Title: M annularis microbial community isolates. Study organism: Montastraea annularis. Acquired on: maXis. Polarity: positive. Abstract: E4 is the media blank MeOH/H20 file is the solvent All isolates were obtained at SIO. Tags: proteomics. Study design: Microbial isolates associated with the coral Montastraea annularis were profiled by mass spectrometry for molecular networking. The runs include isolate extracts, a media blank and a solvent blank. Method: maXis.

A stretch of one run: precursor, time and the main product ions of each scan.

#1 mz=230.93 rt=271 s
"m/z (Th)","Int."
"120.22","0.58"
"166.45","0.58"
"175.95","0.63"
"194.94","0.61"
"196.47","0.61"
"200.42","0.61"
"201.94","0.68"
"213.00","0.66"
"226.06","0.76"
"229.15","1.00"

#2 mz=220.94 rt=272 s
"m/z (Th)","Int."
"134.94","0.45"
"144.93","0.49"
"152.95","0.42"
"162.94","0.58"
"164.43","0.57"
"170.12","0.53"
"180.95","1.00"
"184.95","0.50"
"201.45","0.51"
"202.94","0.43"

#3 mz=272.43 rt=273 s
"m/z (Th)","Int."
"128.97","0.26"
"186.93","0.42"
"198.93","0.55"
"216.94","0.29"
"232.92","0.56"
"234.95","1.00"
"242.90","0.30"
"242.93","0.30"
"252.99","0.26"
"270.41","0.41"

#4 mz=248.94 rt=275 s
"m/z (Th)","Int."
"145.95","0.52"
"178.91","0.50"
"196.90","0.49"
"203.45","0.48"
"207.63","0.50"
"212.46","0.51"
"223.94","0.50"
"224.43","0.55"
"232.94","1.00"
"236.09","0.55"

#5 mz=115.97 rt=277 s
"m/z (Th)","Int."
"97.97","1.00"
"114.30","0.85"

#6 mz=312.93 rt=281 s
"m/z (Th)","Int."
"243.41","0.25"
"258.90","0.37"
"269.93","0.29"
"270.93","0.25"
"276.91","0.62"
"288.25","0.33"
"294.92","1.00"
"296.93","0.32"
"298.91","0.28"
"312.93","0.72"

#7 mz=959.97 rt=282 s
"m/z (Th)","Int."
"279.13","0.09"
"666.81","0.23"
"813.63","0.18"
"848.94","0.36"
"850.66","0.18"
"896.68","0.28"
"904.70","0.18"
"917.64","0.18"
"959.96","1.00"
"960.06","0.13"

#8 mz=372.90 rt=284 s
"m/z (Th)","Int."
"262.39","0.25"
"272.37","0.24"
"274.04","0.27"
"307.19","0.25"
"321.39","0.26"
"329.86","0.23"
"341.89","0.26"
"354.89","1.00"
"356.89","0.34"
"372.90","0.42"

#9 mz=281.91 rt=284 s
"m/z (Th)","Int."
"193.95","0.50"
"224.89","1.00"
"227.87","0.63"
"232.96","0.49"
"235.92","0.65"
"238.92","0.60"
"244.93","0.58"
"256.39","0.52"
"260.91","0.96"
"261.91","0.57"

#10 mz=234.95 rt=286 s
"m/z (Th)","Int."
"176.89","0.22"
"185.53","0.21"
"186.94","0.28"
"191.94","0.35"
"203.45","0.42"
"212.94","0.22"
"216.94","0.25"
"232.45","0.22"
"234.95","1.00"
"235.10","0.22"

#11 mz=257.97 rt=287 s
"m/z (Th)","Int."
"127.11","0.17"
"129.09","0.17"
"198.93","0.19"
"202.94","0.17"
"212.46","0.17"
"214.92","0.21"
"216.94","0.43"
"234.95","1.00"
"237.94","0.19"
"252.95","0.26"

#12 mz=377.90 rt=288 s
"m/z (Th)","Int."
"239.88","0.54"
"282.91","1.00"
"296.84","0.58"
"298.92","0.54"
"329.88","0.52"
"331.38","0.97"
"336.89","0.51"
"353.90","0.58"
"368.21","0.57"
"377.90","0.73"

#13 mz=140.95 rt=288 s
"m/z (Th)","Int."
"102.02","0.96"
"111.14","0.26"
"138.50","1.00"
"140.96","0.80"

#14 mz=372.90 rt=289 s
"m/z (Th)","Int."
"232.97","0.52"
"254.61","0.52"
"256.18","0.47"
"301.09","0.52"
"318.85","0.46"
"320.75","0.54"
"339.87","0.56"
"351.08","0.52"
"359.09","0.65"
"372.90","1.00"

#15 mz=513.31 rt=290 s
"m/z (Th)","Int."
"152.27","0.59"
"263.42","0.47"
"325.84","0.44"
"334.86","0.59"
"359.86","0.47"
"379.93","0.45"
"410.85","0.42"
"454.81","0.45"
"472.83","0.46"
"513.31","1.00"

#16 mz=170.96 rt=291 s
"m/z (Th)","Int."
"120.37","0.45"
"120.95","0.42"
"125.47","0.34"
"130.01","1.00"
"134.94","0.56"
"142.05","0.45"
"148.03","0.37"
"154.49","0.37"
"159.09","0.36"
"170.97","0.37"

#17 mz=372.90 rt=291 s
"m/z (Th)","Int."
"297.90","0.54"
"305.53","0.43"
"327.88","0.43"
"328.39","0.56"
"330.87","0.48"
"336.89","0.48"
"349.39","0.45"
"353.37","0.45"
"354.89","0.54"
"372.89","1.00"

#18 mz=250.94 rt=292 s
"m/z (Th)","Int."
"157.93","0.26"
"176.89","0.23"
"177.41","0.22"
"181.41","0.22"
"198.93","0.75"
"214.92","0.21"
"216.94","0.59"
"225.92","0.24"
"234.95","1.00"
"235.95","0.39"

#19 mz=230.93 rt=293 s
"m/z (Th)","Int."
"166.94","0.42"
"168.94","0.56"
"175.95","0.51"
"183.93","0.43"
"184.96","0.52"
"200.95","1.00"
"212.91","0.41"
"214.92","0.59"
"215.97","0.50"
"223.95","0.52"

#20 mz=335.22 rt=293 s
"m/z (Th)","Int."
"197.02","0.22"
"272.89","0.27"
"276.91","0.42"
"286.89","0.30"
"291.39","0.22"
"294.92","0.39"
"295.91","0.23"
"312.92","0.45"
"316.40","0.23"
"335.22","1.00"

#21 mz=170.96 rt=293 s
"m/z (Th)","Int."
"96.69","0.26"
"129.92","0.24"
"130.01","1.00"
"131.59","0.24"
"131.98","0.22"
"134.94","0.43"
"142.98","0.22"
"147.98","0.21"
"148.01","0.41"
"156.97","0.23"

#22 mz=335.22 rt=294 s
"m/z (Th)","Int."
"186.93","0.12"
"258.90","0.20"
"270.41","0.12"
"273.88","0.15"
"292.40","0.13"
"294.92","0.42"
"312.93","0.21"
"317.93","0.13"
"333.20","0.12"
"335.22","1.00"

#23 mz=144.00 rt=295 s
"m/z (Th)","Int."
"95.38","0.61"
"102.02","0.89"
"106.96","1.00"
"108.02","0.70"
"116.00","0.76"
"121.02","0.79"
"123.97","0.77"
"131.96","0.67"
"133.98","0.71"
"141.95","0.73"

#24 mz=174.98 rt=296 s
"m/z (Th)","Int."
"116.47","0.40"
"134.94","0.44"
"138.96","0.83"
"141.96","0.38"
"151.59","0.50"
"156.96","0.70"
"158.97","0.39"
"162.48","0.46"
"162.97","0.44"
"174.98","1.00"

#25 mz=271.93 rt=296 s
"m/z (Th)","Int."
"209.96","0.63"
"214.92","1.00"
"215.88","0.62"
"225.94","0.63"
"226.93","0.65"
"231.44","0.68"
"233.89","0.59"
"235.96","0.66"
"248.94","0.64"
"269.91","0.68"

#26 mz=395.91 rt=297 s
"m/z (Th)","Int."
"324.92","0.65"
"337.90","0.55"
"338.42","0.61"
"339.91","0.62"
"341.35","0.66"
"343.89","0.66"
"353.54","0.62"
"365.96","0.59"
"375.18","0.64"
"377.90","1.00"

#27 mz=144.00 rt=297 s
"m/z (Th)","Int."
"106.96","0.37"
"107.79","0.28"
"115.97","0.37"
"120.02","0.32"
"121.97","0.81"
"122.02","0.31"
"124.97","0.35"
"125.98","0.30"
"130.01","0.40"
"133.98","1.00"

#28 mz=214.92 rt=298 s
"m/z (Th)","Int."
"133.10","0.58"
"134.94","0.53"
"166.94","0.54"
"172.97","0.50"
"182.94","1.00"
"191.94","0.64"
"192.95","0.66"
"200.95","0.58"
"202.95","0.58"
"205.45","0.48"

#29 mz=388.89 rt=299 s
"m/z (Th)","Int."
"194.91","1.00"
"290.23","0.51"
"295.37","0.49"
"297.90","0.50"
"318.90","0.65"
"327.88","0.64"
"333.84","0.48"
"343.54","0.66"
"346.90","0.97"
"350.89","0.67"

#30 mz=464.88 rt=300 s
"m/z (Th)","Int."
"141.70","0.64"
"271.92","0.65"
"351.38","0.54"
"357.81","0.54"
"359.88","0.57"
"398.83","0.67"
"407.19","0.59"
"411.00","0.54"
"411.34","0.58"
"446.87","1.00"

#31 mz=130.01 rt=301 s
"m/z (Th)","Int."
"98.47","0.57"
"99.03","0.48"
"106.50","1.00"
"109.96","0.26"
"112.01","0.35"
"115.50","0.53"
"117.04","0.59"
"125.99","0.53"
"130.01","0.55"
"130.17","0.57"

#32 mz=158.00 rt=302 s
"m/z (Th)","Int."
"106.99","1.00"
"107.46","0.46"
"112.49","0.39"
"115.97","0.43"
"116.98","0.61"
"125.00","0.58"
"133.98","0.65"
"136.99","0.42"
"142.98","0.78"
"143.98","0.39"

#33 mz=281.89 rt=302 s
"m/z (Th)","Int."
"197.90","0.44"
"235.43","0.37"
"241.93","0.48"
"252.02","0.39"
"257.97","0.36"
"261.04","0.50"
"261.42","0.36"
"261.92","0.36"
"269.92","1.00"
"280.15","0.40"

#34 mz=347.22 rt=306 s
"m/z (Th)","Int."
"100.07","0.32"
"223.44","0.31"
"236.91","0.30"
"302.40","0.30"
"309.41","0.36"
"312.91","0.34"
"318.90","0.31"
"320.86","0.30"
"321.89","0.47"
"347.22","1.00"

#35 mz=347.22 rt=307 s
"m/z (Th)","Int."
"226.19","0.27"
"261.41","0.29"
"283.10","0.25"
"290.91","0.29"
"291.14","0.28"
"313.88","0.26"
"320.90","0.30"
"321.94","0.25"
"327.31","0.25"
"347.22","1.00"

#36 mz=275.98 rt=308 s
"m/z (Th)","Int."
"198.93","0.30"
"198.96","0.17"
"214.92","0.18"
"216.94","0.33"
"228.40","0.15"
"234.95","1.00"
"235.08","0.14"
"236.95","0.16"
"252.97","0.22"
"257.97","0.15"

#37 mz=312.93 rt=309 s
"m/z (Th)","Int."
"258.90","0.44"
"259.92","0.44"
"261.31","0.47"
"270.91","0.76"
"276.91","1.00"
"286.91","0.55"
"293.39","0.48"
"294.92","0.49"
"300.91","0.90"
"312.93","0.58"

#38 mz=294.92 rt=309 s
"m/z (Th)","Int."
"232.93","0.63"
"233.90","0.57"
"250.94","1.00"
"251.42","0.44"
"254.89","0.41"
"264.41","0.45"
"269.92","0.64"
"270.50","0.44"
"275.58","0.42"
"275.99","0.40"

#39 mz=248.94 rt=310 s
"m/z (Th)","Int."
"97.90","0.55"
"154.90","0.58"
"191.94","1.00"
"200.95","0.71"
"201.45","0.62"
"203.94","0.70"
"212.92","0.72"
"223.94","0.64"
"230.93","0.55"
"233.92","0.59"

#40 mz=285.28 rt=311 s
"m/z (Th)","Int."
"198.93","0.46"
"206.46","0.50"
"233.90","0.44"
"234.96","0.47"
"243.95","0.43"
"244.93","0.62"
"251.93","0.46"
"259.93","0.49"
"260.91","1.00"
"265.13","0.63"

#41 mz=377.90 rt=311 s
"m/z (Th)","Int."
"236.87","0.58"
"256.91","0.62"
"269.93","0.64"
"290.90","1.00"
"295.20","0.58"
"312.38","0.70"
"327.88","0.59"
"339.33","0.57"
"346.87","0.93"
"359.37","0.67"

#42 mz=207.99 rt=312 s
"m/z (Th)","Int."
"138.97","1.00"
"144.00","0.43"
"153.93","0.41"
"169.44","0.46"
"180.95","0.41"
"184.97","0.79"
"191.96","0.47"
"193.59","0.44"
"193.97","0.46"
"194.91","0.51"

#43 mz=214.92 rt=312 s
"m/z (Th)","Int."
"125.99","0.62"
"155.93","0.38"
"161.96","0.40"
"174.99","0.34"
"182.94","0.38"
"183.93","0.36"
"192.01","0.40"
"200.95","1.00"
"203.14","0.36"
"205.47","0.48"

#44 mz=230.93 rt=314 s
"m/z (Th)","Int."
"133.98","0.57"
"158.93","1.00"
"164.93","0.58"
"166.95","0.56"
"183.02","0.59"
"191.94","0.56"
"192.14","0.56"
"192.44","0.58"
"193.95","0.59"
"221.12","0.69"

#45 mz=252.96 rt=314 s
"m/z (Th)","Int."
"176.79","0.13"
"177.90","0.13"
"198.93","0.12"
"199.93","0.16"
"214.92","0.19"
"234.95","1.00"
"235.95","0.20"
"237.93","0.14"
"239.94","0.20"
"241.94","0.13"

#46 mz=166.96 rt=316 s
"m/z (Th)","Int."
"109.07","0.26"
"114.48","0.32"
"125.99","0.81"
"131.38","0.26"
"132.48","0.29"
"138.95","0.30"
"142.98","0.34"
"144.00","1.00"
"149.16","0.30"
"157.11","0.44"

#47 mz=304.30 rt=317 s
"m/z (Th)","Int."
"214.87","0.55"
"214.93","0.54"
"250.70","0.57"
"258.43","0.64"
"262.42","1.00"
"263.90","0.61"
"269.94","0.59"
"284.40","0.66"
"301.91","0.55"
"303.92","0.58"

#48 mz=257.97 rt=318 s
"m/z (Th)","Int."
"158.93","1.00"
"180.92","0.82"
"214.91","0.72"
"216.79","0.59"
"216.95","0.67"
"230.93","0.90"
"232.93","0.71"
"234.95","0.71"
"238.44","0.62"
"241.15","0.60"

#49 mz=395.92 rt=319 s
"m/z (Th)","Int."
"258.93","0.48"
"290.90","1.00"
"295.42","0.47"
"308.91","0.57"
"335.02","0.56"
"336.87","0.48"
"340.90","0.56"
"350.86","0.50"
"366.30","0.49"
"377.90","0.71"

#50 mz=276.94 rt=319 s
"m/z (Th)","Int."
"198.93","0.17"
"199.93","0.15"
"216.94","0.42"
"217.95","0.19"
"234.95","1.00"
"235.95","0.20"
"236.96","0.29"
"252.96","0.19"
"257.96","0.18"
"270.93","0.15"

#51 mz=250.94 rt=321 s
"m/z (Th)","Int."
"182.93","0.38"
"191.94","0.31"
"198.93","0.48"
"209.95","0.43"
"214.46","0.25"
"216.94","0.47"
"227.94","0.25"
"230.92","0.37"
"234.95","1.00"
"235.95","0.49"

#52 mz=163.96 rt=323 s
"m/z (Th)","Int."
"95.83","0.33"
"101.98","0.40"
"115.97","0.55"
"120.20","0.13"
"124.98","1.00"
"125.99","0.51"
"133.98","0.40"
"143.48","0.36"
"143.99","0.35"
"146.13","0.19"

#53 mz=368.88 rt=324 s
"m/z (Th)","Int."
"194.96","0.70"
"264.90","0.58"
"268.24","0.58"
"272.38","0.55"
"291.90","0.56"
"295.40","0.58"
"311.94","0.56"
"318.18","0.61"
"331.01","0.75"
"338.89","1.00"

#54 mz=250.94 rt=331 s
"m/z (Th)","Int."
"167.92","0.48"
"191.95","0.35"
"212.92","0.37"
"214.92","0.49"
"216.94","0.76"
"220.61","0.38"
"222.43","0.40"
"232.93","0.52"
"234.95","1.00"
"235.93","0.35"

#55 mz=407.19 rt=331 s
"m/z (Th)","Int."
"211.97","0.42"
"325.54","0.43"
"333.85","0.48"
"335.35","0.43"
"340.87","0.52"
"346.01","0.39"
"377.90","0.43"
"379.50","0.52"
"387.25","0.39"
"407.18","1.00"

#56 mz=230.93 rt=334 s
"m/z (Th)","Int."
"158.93","0.63"
"187.47","0.57"
"192.42","0.57"
"193.49","0.52"
"200.95","0.53"
"206.96","0.52"
"212.91","1.00"
"214.95","0.55"
"220.95","0.56"
"227.96","0.60"

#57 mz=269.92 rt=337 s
"m/z (Th)","Int."
"184.03","0.56"
"201.97","0.58"
"203.95","0.61"
"212.93","1.00"
"228.13","0.58"
"234.45","0.56"
"247.45","0.67"
"248.94","0.57"
"263.41","0.58"
"264.93","0.58"

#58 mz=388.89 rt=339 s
"m/z (Th)","Int."
"267.92","0.45"
"290.89","0.44"
"303.18","0.41"
"320.90","0.40"
"336.88","0.45"
"338.88","0.43"
"346.90","1.00"
"347.35","0.43"
"363.14","0.49"
"377.53","0.44"

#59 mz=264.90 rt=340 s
"m/z (Th)","Int."
"180.95","1.00"
"204.92","0.63"
"205.42","0.60"
"210.92","0.69"
"212.93","0.80"
"213.92","0.68"
"226.92","0.68"
"234.92","0.65"
"245.94","0.64"
"263.09","0.62"

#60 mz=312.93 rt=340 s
"m/z (Th)","Int."
"168.95","0.26"
"231.06","0.29"
"260.89","0.30"
"272.87","0.31"
"274.96","0.31"
"276.91","0.37"
"294.92","1.00"
"295.91","0.31"
"301.91","0.31"
"312.93","0.34"
